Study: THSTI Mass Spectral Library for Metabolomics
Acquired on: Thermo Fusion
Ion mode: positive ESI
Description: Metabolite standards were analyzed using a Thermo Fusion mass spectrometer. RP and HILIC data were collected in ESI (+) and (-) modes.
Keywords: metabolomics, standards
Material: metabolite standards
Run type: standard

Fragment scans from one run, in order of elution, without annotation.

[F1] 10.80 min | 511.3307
large, >25%: 203.0229 343.1793 185.0122 221.0338. small, <25%: 325.1682 361.1922 90.9775 220.9363 217.0396 81.9044 346.9140 58.9289 335.6618 335.3416 243.7932 277.7533 302.7786 112.9522.

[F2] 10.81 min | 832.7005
large, >25%: 360.3238 288.9225 406.3300 220.9364. small, <25%: 90.9775 398.4199 78.9860 128.1728 84.0969 461.6958 386.2866.

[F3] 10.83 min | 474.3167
large, >25%: 360.3269. small, <25%: 446.7773 453.4702 400.4785 61.0278 123.0783.

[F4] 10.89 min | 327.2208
large, >25%: 313.2052 295.1971. small, <25%: 248.1688 127.0909 202.1855 244.8937 210.9744.

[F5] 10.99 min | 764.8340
large, >25%: 288.9222 220.9348. small, <25%: 90.9774 158.9646 350.8938 681.8463 386.2499 168.8162.

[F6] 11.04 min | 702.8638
large, >25%: 226.9517 158.9643 90.9774. small, <25%: 220.9360 139.0370 632.5337 275.0531 227.2772 679.2994 358.2106 472.2425 437.6926.

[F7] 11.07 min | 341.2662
large, >25%: 341.2667 90.9770. small, <25%: 102.0922 88.0764 330.3181.

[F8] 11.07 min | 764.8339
large, >25%: 288.9221 220.9349. small, <25%: 90.9775 386.1837 321.9095 158.9652 474.2788 100.8766 324.7747 111.1044 386.0994 53.8917.

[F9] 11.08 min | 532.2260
large, >25%: 358.3088 360.3268. small, <25%: 376.3216 359.3139 81.0706 183.1432 65.0378 90.9773 393.8485 485.0885.

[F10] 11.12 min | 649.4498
large, >25%: 649.4512. small, <25%: 90.9771 158.9642 288.9243 86.1123 195.9464 438.0938 70.9657 156.0287 161.9883 153.0275.

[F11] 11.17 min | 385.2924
large, >25%: 217.0386 385.2932 235.0490. small, <25%: 199.0279 185.0124 231.0561 203.0239.

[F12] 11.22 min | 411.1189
large, >25%: 343.1321. small, <25%: 90.9772 343.2234 134.1066 386.1716 80.9486 386.2058 223.0789 168.8020 195.0453.
